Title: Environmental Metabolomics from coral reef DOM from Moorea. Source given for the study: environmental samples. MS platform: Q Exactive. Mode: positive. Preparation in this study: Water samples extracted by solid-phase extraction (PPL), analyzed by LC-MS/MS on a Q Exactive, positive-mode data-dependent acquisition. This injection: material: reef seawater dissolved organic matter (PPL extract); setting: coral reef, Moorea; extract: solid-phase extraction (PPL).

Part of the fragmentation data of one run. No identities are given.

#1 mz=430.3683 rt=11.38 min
81.0701|19
93.0700|100
95.0857|12
98.0963|12
110.0965|20
133.1013|93
150.1278|12
151.1120|57
168.1384|42
430.3683|31

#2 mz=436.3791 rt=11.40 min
87.0442|4
95.0856|5
109.1013|21
111.1169|4
119.0856|5
137.0962|7
154.1228|98
172.1333|100
418.3682|7
436.3852|18

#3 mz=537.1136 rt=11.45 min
91.0577|33
167.0556|18
225.0434|18
281.2947|20
282.2794|50
285.0102|17
297.0461|17
299.0610|64
371.0655|100
418.9962|84

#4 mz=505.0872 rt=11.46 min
91.0576|40
111.0809|5
149.0451|7
167.0556|38
299.0614|12
301.0583|5
400.9858|7
402.9656|13
418.9959|100
441.1579|17

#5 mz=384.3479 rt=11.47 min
81.0700|19
83.0856|26
95.0856|19
97.1012|32
109.1012|14
114.0914|19
135.1169|16
303.3044|21
321.3147|33
338.3416|100

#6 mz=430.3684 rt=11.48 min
91.0539|14
93.0700|100
95.0856|17
107.0855|18
110.0967|25
133.1013|86
150.1279|16
151.1120|58
168.1383|75
430.3693|91

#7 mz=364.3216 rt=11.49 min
82.0653|100
83.0493|20
100.0757|46

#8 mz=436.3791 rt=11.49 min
95.0857|16
97.0649|13
109.1013|22
117.0546|9
122.0967|6
137.0962|15
140.1070|20
154.1228|100
155.1067|5
172.1334|84

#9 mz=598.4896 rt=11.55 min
85.1013|16
87.0440|5
89.0598|100
97.1013|7
117.0908|7
133.0860|57
177.1123|20
299.2945|6
371.2284|7
581.4654|8

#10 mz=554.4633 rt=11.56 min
85.1013|17
87.0442|4
89.0598|100
97.1014|6
133.0860|55
177.1123|19
299.2942|5
327.2007|10
447.3451|5
537.4363|11

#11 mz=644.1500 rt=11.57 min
91.0574|88
149.0450|39
167.0555|100
299.0611|62
359.0288|63
371.0649|44
387.0601|61
418.9951|39
475.0041|60
563.0746|90

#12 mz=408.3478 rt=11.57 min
81.0701|3
84.0810|8
85.0650|3
109.1014|4
112.0758|88
126.0914|14
126.1281|4
127.0756|3
144.1021|100
144.1385|41

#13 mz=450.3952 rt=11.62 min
85.0651|10
87.0442|22
93.0699|9
107.0856|16
109.1013|10
123.1169|11
133.1013|12
154.1229|25
168.1385|73
186.1491|100

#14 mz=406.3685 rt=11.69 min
93.0700|100
98.0965|9
107.0856|8
110.0966|17
133.1014|86
142.1230|13
150.1278|13
151.1120|61
168.1385|35
256.2638|78

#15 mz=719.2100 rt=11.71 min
91.0575|40
182.1543|100
199.1807|41
237.0795|36
238.0797|19
285.0098|27
299.0616|35
300.0623|23
355.0706|44
356.0711|53

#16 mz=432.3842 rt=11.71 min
93.0700|100
98.0965|20
107.0856|15
110.0965|18
133.1013|85
150.1280|16
151.1120|61
168.1385|46
282.2791|16
432.3849|15

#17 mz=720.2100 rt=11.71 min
91.0575|54
182.1543|100
183.1578|42
199.1809|41
237.0795|46
285.0096|35
299.0618|44
355.0704|59
356.0716|34
357.0690|73

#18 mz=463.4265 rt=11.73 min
93.0700|8
95.0854|4
109.1013|10
133.1013|6
154.1228|100
168.1388|7
171.1494|64
182.1543|21
199.1806|17
463.4216|8

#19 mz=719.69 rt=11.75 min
182.1542|100
183.1577|30
199.1807|41
200.1840|15
299.0623|6
355.0684|5
437.4107|6
438.4152|6
463.4282|5
464.4309|7

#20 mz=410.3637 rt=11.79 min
95.0859|20
97.0653|3
97.1013|5
109.1013|3
123.0805|3
140.1071|55
172.1333|100
274.0852|3
382.2415|4
385.2800|3

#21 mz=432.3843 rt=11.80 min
93.0700|100
98.0966|11
107.0857|10
110.0966|19
133.1013|86
150.1280|16
151.1120|63
168.1385|58
282.2791|18
432.3853|26

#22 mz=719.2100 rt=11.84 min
91.0575|13
182.1543|36
223.0643|21
225.0435|16
237.0797|100
238.0806|45
293.0876|14
299.0622|21
300.0620|15
356.0721|15

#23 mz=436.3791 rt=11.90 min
81.0701|10
89.0599|5
95.0856|25
97.1013|7
123.0805|5
140.1071|39
154.1591|7
172.1335|81
172.1697|100
195.1236|2

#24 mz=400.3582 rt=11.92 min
83.0858|11
91.0544|17
95.0858|12
97.1013|13
119.0857|100
135.1174|10
149.1326|9
247.2418|14
265.2527|10
282.2791|40

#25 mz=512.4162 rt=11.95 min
85.1013|16
89.0598|100
97.1013|4
133.0860|60
177.1124|20
257.2481|10
301.2735|8
327.2018|8
495.3875|16
512.4130|10

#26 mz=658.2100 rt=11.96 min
91.0575|24
223.0641|13
225.0434|10
237.0796|100
253.0744|47
285.0097|25
299.0615|22
355.0704|44
359.0290|15
429.0895|6

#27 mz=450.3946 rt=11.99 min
95.0856|4
109.1013|13
119.0857|3
136.1123|2
137.0962|5
154.1229|72
186.1491|100
418.3687|3

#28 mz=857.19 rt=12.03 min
91.0575|31
223.0637|12
224.0640|14
299.0604|15
300.0611|16
301.0583|24
357.0689|20
358.0674|16
361.0263|13
857.1866|100

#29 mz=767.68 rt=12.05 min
91.0574|3
167.0563|1
169.0524|1
225.0624|1
357.0679|1
420.9936|1
422.9950|1
485.4083|16
486.4117|25
767.6841|100

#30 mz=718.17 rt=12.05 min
91.0575|49
167.0558|39
182.1542|53
239.0950|30
299.0616|100
344.9773|33
355.0705|34
359.0300|20
371.0651|57
415.0373|48

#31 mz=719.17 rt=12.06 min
91.0575|54
167.0558|37
182.1541|58
199.1810|27
299.0619|59
300.0623|38
371.0658|45
371.1630|100
372.0659|48
416.0370|37

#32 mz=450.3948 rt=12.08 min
95.0857|3
109.1014|11
119.0856|2
137.0963|4
154.1229|64
186.1491|100
418.3684|2

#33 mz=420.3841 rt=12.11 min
79.0545|19
81.0702|6
95.0856|9
107.0857|26
117.0546|6
124.1122|57
138.1279|100
139.1119|98
156.1386|65
388.3572|9

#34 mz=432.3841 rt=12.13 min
91.0543|23
93.0700|38
95.0856|7
107.0856|6
110.0965|5
119.0857|87
136.1123|100
151.1120|37
168.1385|43
400.3574|9

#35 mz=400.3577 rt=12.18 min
91.0544|11
93.0701|9
119.0857|100
136.1123|37
282.2788|3

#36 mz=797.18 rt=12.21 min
91.0575|14
287.0078|6
299.0627|5
301.0611|5
302.0623|4
356.0729|6
357.0688|11
358.0704|9
359.0685|5
797.1837|100

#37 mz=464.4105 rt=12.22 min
81.0701|5
91.0543|4
93.0699|4
119.0856|7
133.1013|3
136.1122|7
151.1118|4
168.1385|88
200.1647|100
432.3840|8

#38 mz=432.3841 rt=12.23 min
91.0544|17
93.0700|34
110.0966|5
119.0857|73
133.1015|4
136.1123|100
138.1278|5
151.1120|36
168.1386|48
400.3579|9

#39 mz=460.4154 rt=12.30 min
81.0702|9
91.0544|8
93.0700|100
98.0964|8
110.0966|19
133.1013|81
150.1281|15
151.1120|61
168.1385|33
310.3105|13

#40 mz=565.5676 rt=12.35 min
281.2951|31
282.2792|100
299.3056|23
309.3263|28
310.3104|92
327.3369|21
565.5669|16

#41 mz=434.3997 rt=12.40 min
79.0545|19
81.0702|4
93.0700|39
95.0856|7
121.1013|65
138.1279|80
152.1436|8
153.1276|100
170.1543|16
402.3735|18

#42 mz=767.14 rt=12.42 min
91.0575|8
357.0697|4
358.0697|4
361.0263|5
362.0255|4
432.0847|5
433.0844|4
485.4085|44
486.4123|18
767.1372|100

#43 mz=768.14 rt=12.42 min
91.0576|3
357.0714|1
358.0663|1
359.0684|1
361.0281|1
363.0249|2
485.4093|13
486.4117|28
487.4145|7
768.1373|100

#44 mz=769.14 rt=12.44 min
88.9837|3
151.0603|4
157.9664|3
301.7096|4
485.4082|8
486.4126|27
487.4144|22
488.4156|4
733.6190|22
769.1380|100

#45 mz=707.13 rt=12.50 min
91.0574|15
301.0613|3
358.0668|6
361.0284|7
362.0280|3
373.0633|3
448.0826|12
449.0828|6
450.0820|7
707.1343|100

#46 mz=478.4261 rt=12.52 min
81.0700|3
95.0857|2
135.1171|2
147.1174|2
182.1542|69
214.1804|100
446.3997|8

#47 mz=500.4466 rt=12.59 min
93.0700|100
105.0703|20
110.0963|30
145.1016|44
159.1175|25
161.1327|97
201.1639|85
219.1745|86
236.2012|52
282.2781|20

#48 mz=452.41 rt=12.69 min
95.0855|3
109.1014|10
119.0855|2
137.0962|3
154.1229|68
186.1491|100
411.2170|2

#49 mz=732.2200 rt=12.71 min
91.0575|10
223.0640|7
237.0796|100
238.0802|9
239.0766|10
253.0746|8
285.0100|7
299.0616|16
355.0704|19
359.0293|9

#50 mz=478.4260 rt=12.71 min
95.0857|3
109.1013|13
119.0858|2
137.0964|4
154.1229|65
186.1491|100
446.3993|4

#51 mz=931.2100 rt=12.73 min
91.0574|20
223.0641|5
287.0072|7
299.0626|11
300.0626|5
301.0599|14
356.0711|6
357.0694|11
358.0692|11
931.2067|100

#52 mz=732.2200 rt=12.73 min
91.0574|6
196.1699|8
223.0635|5
237.0796|100
238.0804|17
239.0762|20
299.0621|7
355.0704|11
359.0297|5
429.0886|5

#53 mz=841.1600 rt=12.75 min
91.0575|28
93.0546|5
167.0557|12
168.0566|5
169.0531|5
287.0089|5
301.0613|5
357.0669|8
358.0702|5
841.1559|100

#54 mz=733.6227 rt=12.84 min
196.1699|40
197.1734|16
213.1967|11
214.2004|6
237.0792|2
452.3519|14
452.4224|3
454.3656|8
644.5374|1
733.6228|100

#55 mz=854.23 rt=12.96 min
91.0574|46
167.0556|24
223.0642|37
225.0422|49
285.0100|16
299.0617|100
355.0704|43
359.0288|38
418.9942|12
429.0904|20

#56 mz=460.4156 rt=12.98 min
91.0543|22
93.0700|40
95.0855|5
109.0648|4
119.0856|82
136.1122|100
138.1273|5
151.1119|34
168.1385|41
428.3895|8

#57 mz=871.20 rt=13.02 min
91.0575|16
237.0800|6
285.0094|6
299.0629|9
300.0640|6
301.0603|8
357.0668|10
358.0709|6
361.0292|7
871.2022|100

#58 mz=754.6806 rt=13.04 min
473.4085|17
499.4234|18
754.6804|100

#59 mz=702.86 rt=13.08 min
90.9768|21
158.9643|35
226.9519|100
294.9389|5
362.9274|22
430.9136|4

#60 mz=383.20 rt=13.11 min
81.0333|1
90.9768|19
207.0631|1
218.8699|4
267.1205|2
281.1373|3
327.1411|8
336.8957|7
365.3046|2
383.2052|100

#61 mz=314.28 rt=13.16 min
84.9598|11
192.9109|10
235.8709|11
248.9007|13
249.9030|12
250.9012|7
263.8657|10
266.9114|7
268.9120|9
314.2839|100

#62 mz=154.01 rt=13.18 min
84.9599|100
89.0021|24
90.0009|39
99.0060|25
101.0114|44
112.9668|82
112.9783|21
113.9641|24
130.9776|37
130.9891|21
